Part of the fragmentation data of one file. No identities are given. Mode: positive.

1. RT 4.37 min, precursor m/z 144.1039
          mz    Rel. Int.
    144.1039         1.00

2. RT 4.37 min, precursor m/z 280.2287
          mz    Rel. Int.
    280.2287         1.00

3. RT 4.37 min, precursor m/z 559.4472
          mz    Rel. Int.
    559.4473         1.00

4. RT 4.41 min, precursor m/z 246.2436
          mz    Rel. Int.
     89.9407         0.20
     96.9622         0.70
     98.9625         0.13
    100.0767         0.13
    112.9571         0.39
    113.9646         0.29
    115.9650         0.21
    117.9360         0.23
    118.0872         0.25
    128.9523         0.21
    130.9678         0.94
    137.9883         0.15
    139.9890         0.15
    158.9626         0.61
    186.9578         0.11
    194.1186         0.13
    224.1284         0.26
    246.2438         1.00

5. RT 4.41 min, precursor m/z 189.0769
          mz    Rel. Int.
     69.0353         0.60
     83.0498         0.50
     84.0463         0.55
     85.0259         0.42
     88.0236         0.38
     97.1019         0.47
    100.9360         0.56
    100.9537         0.56
    102.9558         0.47
    105.0704         0.32
    107.0860         0.52
    111.0419         0.63
    112.9565         0.31
    113.9623         0.50
    117.0575         0.95
    130.9682         1.00
    133.1000         0.69
    158.1037         0.38

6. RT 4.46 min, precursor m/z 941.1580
          mz    Rel. Int.
    941.1580         1.00

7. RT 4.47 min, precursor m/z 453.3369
          mz    Rel. Int.
    453.3369         1.00

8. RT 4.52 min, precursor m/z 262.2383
          mz    Rel. Int.
     89.9408         0.18
     96.9618         0.82
     98.9621         0.15
    100.0762         0.14
    112.9570         0.38
    113.9644         0.35
    115.9649         0.28
    117.9356         0.28
    118.0866         0.28
    128.9519         0.27
    130.9674         1.00
    137.9881         0.23
    139.9889         0.19
    158.9621         0.74
    186.9567         0.14
    194.1181         0.18
    224.1282         0.31
    262.2381         0.83

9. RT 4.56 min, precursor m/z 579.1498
          mz    Rel. Int.
    579.1498         1.00

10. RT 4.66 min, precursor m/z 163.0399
          mz    Rel. Int.
     83.9276         0.23
     84.9394         0.34
     94.9521         0.42
    100.9941         0.48
    107.0755         0.20
    107.0914         0.25
    124.9578         1.00

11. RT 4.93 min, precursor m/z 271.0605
          mz    Rel. Int.
     67.0178         0.12
     68.9979         0.13
     82.0667         0.07
    120.8801         0.09
    137.8692         0.10
    138.9742         0.07
    139.8613         0.10
    140.8673         0.10
    153.0233         0.19
    155.0876         0.09
    155.8613         0.07
    161.1012         0.11
    171.8533         0.18
    199.8734         0.07
    212.8737         0.07
    229.2399         0.11
    255.1788         0.10
    271.0613         1.00

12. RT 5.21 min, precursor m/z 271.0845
          mz    Rel. Int.
    161.1333         0.54
    179.1439         1.00
    180.1473         0.15
    271.0845         0.27

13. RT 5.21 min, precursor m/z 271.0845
          mz    Rel. Int.
     95.0622         0.49
    124.0029         0.48
    124.9664         0.56
    130.0799         0.55
    130.9223         0.56
    139.8661         0.98
    155.8598         0.40
    155.8734         0.56
    156.8634         0.55
    156.9801         0.68
    157.9793         0.65
    169.8605         0.50
    171.8580         1.00
    172.8585         0.52
    178.0818         0.53
    202.0079         0.44
    209.1576         0.42
    225.0425         0.56

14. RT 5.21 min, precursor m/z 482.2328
          mz    Rel. Int.
    134.9896         0.06
    146.9903         0.08
    149.0054         0.07
    151.0216         0.08
    155.9866         0.08
    163.0225         0.06
    165.0372         0.07
    168.9936         0.06
    201.0358         0.17
    203.0527         0.07
    220.0578         0.07
    238.0663         0.15
    239.0713         0.11
    249.0582         0.19
    251.0732         1.00
    252.0760         0.14
    269.0839         0.71
    270.0863         0.15

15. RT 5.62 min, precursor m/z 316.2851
          mz    Rel. Int.
    316.2851         1.00

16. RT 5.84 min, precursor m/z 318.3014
          mz    Rel. Int.
    318.3014         1.00

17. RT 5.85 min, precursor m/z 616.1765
          mz    Rel. Int.
     96.9619         0.81
     98.9620         0.29
    100.0761         0.25
    112.9571         0.41
    113.9644         0.45
    115.9648         0.50
    117.9354         0.25
    118.0875         0.40
    128.9518         0.27
    130.9676         1.00
    139.9886         0.38
    158.9623         0.79
    194.1182         0.23
    224.1284         0.38
    279.0937         0.51
    313.2745         0.80
    318.2999         0.58
    616.1769         0.85

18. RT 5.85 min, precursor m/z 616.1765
          mz    Rel. Int.
     69.0745         0.27
     86.1093         0.16
     93.0687         0.15
    137.1013         0.10
    201.0870         0.13
    216.1505         0.09
    284.0365         0.09
    316.0495         0.11
    334.1602         0.13
    449.8394         0.13
    498.1507         0.74
    499.1518         0.64
    557.1610         1.00
    558.1638         0.12
    616.1741         0.65

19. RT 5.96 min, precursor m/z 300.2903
          mz    Rel. Int.
    300.2903         1.00

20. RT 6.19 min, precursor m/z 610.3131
          mz    Rel. Int.
     96.9619         0.78
     98.9623         0.37
    112.9572         0.37
    113.9647         1.00
    115.9649         0.65
    118.0871         0.47
    130.9672         0.81
    139.9886         0.49
    141.9595         0.38
    158.9624         0.70
    194.1181         0.29
    224.1282         0.43
    241.8860         0.31
    277.1808         0.49
    279.0937         0.52
    322.2745         0.69
    354.2861         0.29
    610.3134         0.82

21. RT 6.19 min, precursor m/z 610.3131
          mz    Rel. Int.
    105.0705         1.00
    121.1056         0.82
    131.0847         0.99
    157.0973         0.57
    159.0824         0.69
    173.1335         0.53
    188.0829         0.64
    195.1165         0.46
    197.1322         0.49
    209.0604         0.50
    209.1352         0.56
    213.1255         0.51
    218.0379         0.59
    233.1527         0.75
    272.1735         0.70
    273.1762         0.98
    352.1431         0.47
    610.3197         0.91

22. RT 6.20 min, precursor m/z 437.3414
          mz    Rel. Int.
    437.3414         1.00

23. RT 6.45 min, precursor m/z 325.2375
          mz    Rel. Int.
     67.0560         0.04
     74.9384         0.06
     76.9335         0.04
     79.0539         0.03
     80.9761         0.06
     81.0704         0.06
     98.9616         0.04
     98.9851         1.00
    107.0897         0.04
    109.1012         0.04
    115.9630         0.05
    117.9600         0.06
    174.8649         0.13
    176.8593         0.07
    202.8561         0.03
    215.8922         0.09
    217.8835         0.04
    243.8897         0.07

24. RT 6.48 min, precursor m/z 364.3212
          mz    Rel. Int.
    364.3213         1.00

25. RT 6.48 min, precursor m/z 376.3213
          mz    Rel. Int.
    376.3213         1.00

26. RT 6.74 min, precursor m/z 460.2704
          mz    Rel. Int.
     67.0580         0.15
    119.0905         1.00
    122.9581         0.16
    133.0630         0.17
    133.1050         0.16
    134.9973         0.18
    135.0805         0.51
    155.0764         0.22
    164.9406         0.17
    172.1176         0.19
    198.0705         0.15
    215.8368         0.15
    269.0223         0.17
    302.1252         0.14
    311.1832         0.14
    329.8057         0.14
    357.7192         0.15
    377.1837         0.25

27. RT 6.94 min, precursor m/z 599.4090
          mz    Rel. Int.
     85.1067         0.25
    107.0859         0.35
    119.0842         0.19
    121.0695         0.25
    123.0816         0.58
    133.0672         0.19
    147.0800         0.39
    151.0758         0.24
    157.1042         0.41
    159.1228         0.46
    165.0946         1.00
    166.0944         0.24
    171.1172         0.22
    203.1389         0.25
    209.1308         0.20
    221.1516         0.43
    375.2504         0.25
    599.4169         0.90

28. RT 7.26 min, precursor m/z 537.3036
          mz    Rel. Int.
     98.9619         0.13
    113.9644         0.16
    115.9650         0.18
    118.0872         0.11
    139.9885         0.16
    144.9831         0.09
    224.1291         0.10
    261.2215         0.30
    279.0938         0.27
    313.2744         0.24
    335.2580         0.23
    353.2689         1.00
    354.2750         0.33
    356.1592         0.10
    497.3107         0.23
    520.3398         0.27
    532.3483         0.11
    537.3035         0.29

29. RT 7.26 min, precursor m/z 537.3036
          mz    Rel. Int.
     58.0605         0.30
     71.0864         0.55
    105.0718         0.43
    125.0043         0.62
    141.9982         0.34
    169.1020         0.37
    180.9207         0.49
    199.0804         0.32
    274.6976         0.31
    288.9458         0.40
    292.9796         0.39
    295.0670         0.38
    331.7218         0.35
    358.6925         0.31
    437.0952         0.57
    441.2337         0.34
    495.6056         0.50
    537.2971         1.00

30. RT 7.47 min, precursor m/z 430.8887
          mz    Rel. Int.
     96.9616         0.39
     98.9618         0.57
    100.0761         0.30
    115.9646         0.80
    117.9602         0.31
    118.0868         0.35
    130.9667         0.39
    139.9883         0.74
    141.9835         0.31
    143.9596         0.38
    158.9621         0.34
    200.2009         0.28
    224.1285         0.31
    243.8850         0.47
    279.0936         0.50
    354.2851         0.37
    428.8922         0.53
    430.8889         1.00

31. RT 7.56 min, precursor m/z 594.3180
          mz    Rel. Int.
     96.9618         0.35
     98.9620         0.65
    100.0764         0.32
    113.9642         0.37
    115.9649         0.87
    117.9604         0.36
    118.0871         0.39
    130.9668         0.33
    139.9886         0.86
    141.9843         0.38
    143.9598         0.38
    144.9827         0.37
    224.1290         0.37
    243.8848         0.44
    279.0938         0.73
    354.2845         0.47
    454.2917         0.45
    594.3180         1.00

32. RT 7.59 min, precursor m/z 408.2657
          mz    Rel. Int.
     98.9624         0.29
    103.9566         0.19
    113.9644         0.30
    115.9648         0.43
    118.0873         0.20
    139.9887         0.40
    141.9843         0.16
    143.9596         0.19
    144.9827         0.23
    243.8851         0.17
    279.0948         0.53
    328.2036         0.22
    354.2835         0.19
    373.2525         0.58
    374.2560         0.18
    391.2627         0.87
    392.2673         0.28
    408.2663         1.00

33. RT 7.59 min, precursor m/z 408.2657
          mz    Rel. Int.
     86.0958         0.94
     91.0529         0.35
    105.0721         0.43
    110.9752         0.47
    119.0876         0.39
    124.9936         0.65
    129.0697         0.37
    131.0926         0.43
    135.1215         0.48
    136.9317         0.48
    151.0164         0.36
    163.0210         0.76
    165.0179         0.37
    171.0795         0.34
    173.1237         0.40
    223.1168         0.38
    317.1826         1.00
    319.1938         0.92

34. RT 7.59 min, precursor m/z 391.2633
          mz    Rel. Int.
     65.0440         0.56
     79.0528         0.85
     81.0701         0.90
     91.0535         0.71
    105.0713         1.00
    106.0653         0.50
    117.0728         0.62
    143.0829         0.73
    145.0994         0.81
    149.0358         0.56
    150.0246         0.51
    168.0919         0.62
    180.0955         0.55
    193.0995         0.53
    217.1064         0.67
    233.1361         0.55
    236.1547         0.52
    245.1406         0.53

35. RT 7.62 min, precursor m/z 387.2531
          mz    Rel. Int.
     77.0382         0.57
     79.0576         0.57
     91.0574         0.82
     93.0702         1.00
    105.0718         0.56
    117.0688         0.77
    131.0855         0.67
    141.0728         0.71
    145.1057         0.54
    157.1035         0.57
    159.0827         0.54
    159.1184         0.86
    161.1001         0.49
    171.1173         0.57
    184.0737         0.85
    219.1210         0.63
    369.2370         0.71
    387.2541         0.97

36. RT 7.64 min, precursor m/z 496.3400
          mz    Rel. Int.
    496.3400         1.00

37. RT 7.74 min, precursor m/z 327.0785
          mz    Rel. Int.
     96.9617         0.12
     98.9618         0.29
    100.9571         0.12
    115.9647         0.37
    117.9602         0.17
    118.0866         0.13
    130.9666         0.12
    139.9884         0.41
    141.9839         0.17
    143.9595         0.20
    158.9617         0.13
    182.9623         0.11
    213.1465         0.11
    214.2168         0.17
    224.1286         0.14
    243.8849         0.24
    279.0942         0.17
    327.0788         1.00

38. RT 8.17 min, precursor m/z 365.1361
          mz    Rel. Int.
    163.0759         0.36
    365.1361         1.00

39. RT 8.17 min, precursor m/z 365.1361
          mz    Rel. Int.
     77.0436         0.03
    105.0372         0.05
    105.0701         0.07
    123.1191         0.03
    131.9642         0.03
    146.9765         0.07
    148.9683         0.04
    149.9729         0.04
    150.9653         0.04
    182.8843         0.04
    189.8855         0.06
    204.9615         0.08
    212.1064         0.03
    220.9827         0.03
    243.0997         0.05
    254.0714         0.03
    324.0165         0.04
    365.1342         1.00

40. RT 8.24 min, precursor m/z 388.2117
          mz    Rel. Int.
    163.0759         1.00
    388.2117         0.66

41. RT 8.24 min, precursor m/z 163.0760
          mz    Rel. Int.
    163.0760         1.00

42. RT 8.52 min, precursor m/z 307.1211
          mz    Rel. Int.
     98.9627         0.39
    103.9567         0.38
    105.9546         0.19
    115.9650         0.52
    117.9607         0.20
    118.0872         0.17
    139.9889         0.51
    141.9843         0.20
    143.9601         0.24
    144.9831         0.45
    146.9811         0.20
    149.0249         0.25
    213.1472         0.17
    243.8858         0.17
    251.2015         1.00
    252.2053         0.19
    279.0943         0.48
    307.1208         0.92

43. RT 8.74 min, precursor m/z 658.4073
          mz    Rel. Int.
     98.9620         0.76
    100.0764         0.24
    100.9577         0.28
    103.9566         0.33
    115.9647         0.86
    117.9605         0.33
    139.9884         1.00
    141.9839         0.40
    143.9596         0.46
    144.9830         0.42
    165.9914         0.25
    182.9627         0.29
    243.8842         0.55
    245.8799         0.24
    279.0936         0.76
    354.2843         0.34
    435.2892         0.24
    658.4078         0.66

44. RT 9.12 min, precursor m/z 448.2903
          mz    Rel. Int.
    425.2147         1.00
    448.2903         0.86

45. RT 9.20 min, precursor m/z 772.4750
          mz    Rel. Int.
     98.9618         0.63
    103.9562         0.53
    115.9648         0.76
    139.9882         0.90
    141.9841         0.41
    143.9594         0.50
    144.9827         0.69
    243.8844         0.56
    279.0938         1.00
    354.2845         0.38
    359.2411         0.36
    382.3162         0.41
    615.4036         0.61
    616.4106         0.46
    738.5061         0.44
    756.5528         0.49
    758.5681         0.48
    772.4748         0.69

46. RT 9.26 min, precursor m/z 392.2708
          mz    Rel. Int.
     98.9620         0.54
    103.9561         0.48
    115.9645         0.63
    139.9887         0.84
    141.9843         0.32
    143.9597         0.45
    144.9829         0.59
    243.8848         0.50
    263.2374         0.37
    279.0936         1.00
    337.2729         0.32
    354.2850         0.39
    355.2849         0.31
    359.2404         0.28
    375.2676         0.97
    376.2718         0.30
    382.3165         0.38
    392.2709         0.87

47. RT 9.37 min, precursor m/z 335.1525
          mz    Rel. Int.
    279.2329         1.00
    335.1525         0.20

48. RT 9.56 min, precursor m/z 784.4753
          mz    Rel. Int.
     98.9621         0.55
    103.9562         0.70
    115.9645         0.58
    139.9886         0.74
    143.9599         0.44
    144.9830         0.81
    243.8848         0.42
    279.0933         0.98
    382.3173         0.51
    429.3726         0.66
    430.3798         0.88
    443.3336         0.50
    466.4099         0.52
    738.5059         0.43
    756.5535         0.44
    758.5667         0.48
    778.5377         0.47
    784.4748         1.00

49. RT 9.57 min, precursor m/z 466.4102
          mz    Rel. Int.
     98.9618         0.50
    103.9561         0.69
    105.9542         0.35
    115.9646         0.51
    139.9882         0.72
    143.9593         0.39
    144.9827         0.94
    146.9809         0.42
    213.1467         0.32
    243.8848         0.53
    279.0929         1.00
    354.2842         0.50
    359.2400         0.52
    382.3161         0.57
    399.3075         0.35
    422.3834         0.62
    443.3345         0.67
    466.4099         0.64

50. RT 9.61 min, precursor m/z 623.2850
          mz    Rel. Int.
    622.2773         0.50
    623.2850         1.00

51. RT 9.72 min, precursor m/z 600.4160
          mz    Rel. Int.
     93.0717         0.60
    105.0707         0.81
    107.0859         0.59
    119.0869         0.93
    121.1023         0.88
    131.0859         0.54
    133.1020         0.69
    143.0861         0.67
    145.1017         0.79
    157.1019         1.00
    159.1162         0.68
    169.1022         0.66
    171.1161         0.58
    173.1341         0.54
    183.1182         0.66
    195.1182         0.62
    209.1322         0.56
    233.1540         0.55

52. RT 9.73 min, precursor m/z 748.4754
          mz    Rel. Int.
     98.9621         0.15
    103.9564         0.25
    115.9645         0.17
    139.9886         0.23
    143.9595         0.14
    144.9828         0.29
    146.9813         0.14
    279.0938         0.33
    382.3160         0.17
    429.3732         0.28
    430.3801         0.42
    431.3845         0.18
    583.4142         0.15
    599.4093         0.20
    600.4162         1.00
    601.4206         0.47
    611.4664         0.14
    748.4755         0.24

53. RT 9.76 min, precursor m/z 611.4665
          mz    Rel. Int.
     98.9620         0.20
    103.9565         0.28
    115.9648         0.20
    139.9884         0.26
    143.9597         0.15
    144.9833         0.38
    146.9812         0.17
    243.8852         0.15
    279.0940         0.43
    354.2865         0.17
    359.2405         0.16
    382.3160         0.21
    429.3730         0.33
    430.3800         0.50
    431.3852         0.21
    600.4164         1.00
    601.4209         0.52
    611.4672         0.19

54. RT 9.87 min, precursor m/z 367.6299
          mz    Rel. Int.
     69.0751         0.47
    101.0561         0.59
    101.0658         0.35
    107.0523         0.34
    109.1017         0.50
    119.0827         0.43
    122.0634         0.34
    125.0953         0.36
    129.0566         1.00
    131.0768         0.45
    135.0753         0.40
    151.0582         0.39
    164.8757         0.87
    168.0604         0.52
    215.0359         0.57
    233.0384         0.46
    282.1493         0.38
    327.0813         0.67

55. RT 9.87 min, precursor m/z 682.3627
          mz    Rel. Int.
    682.3627         1.00

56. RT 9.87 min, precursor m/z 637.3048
          mz    Rel. Int.
    637.3047         1.00

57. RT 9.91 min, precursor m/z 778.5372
          mz    Rel. Int.
    778.5372         1.00

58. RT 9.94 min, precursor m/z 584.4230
          mz    Rel. Int.
    100.0767         0.33
    103.9564         0.65
    105.9545         0.34
    115.9643         0.24
    139.9884         0.35
    144.9827         0.83
    146.9812         0.38
    213.1464         0.33
    279.0937         0.83
    338.3419         0.25
    354.2843         0.32
    359.2398         0.47
    382.3161         0.50
    429.3733         0.87
    430.3791         1.00
    431.3844         0.38
    570.5095         0.49
    584.4239         0.84

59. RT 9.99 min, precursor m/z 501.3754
          mz    Rel. Int.
     83.0474         0.01
     89.0556         0.01
    107.0928         0.01
    118.0793         0.01
    140.0723         0.01
    254.8570         0.01
    291.9275         0.01
    305.1574         0.01
    306.1469         0.01
    468.1407         0.01
    501.3765         1.00
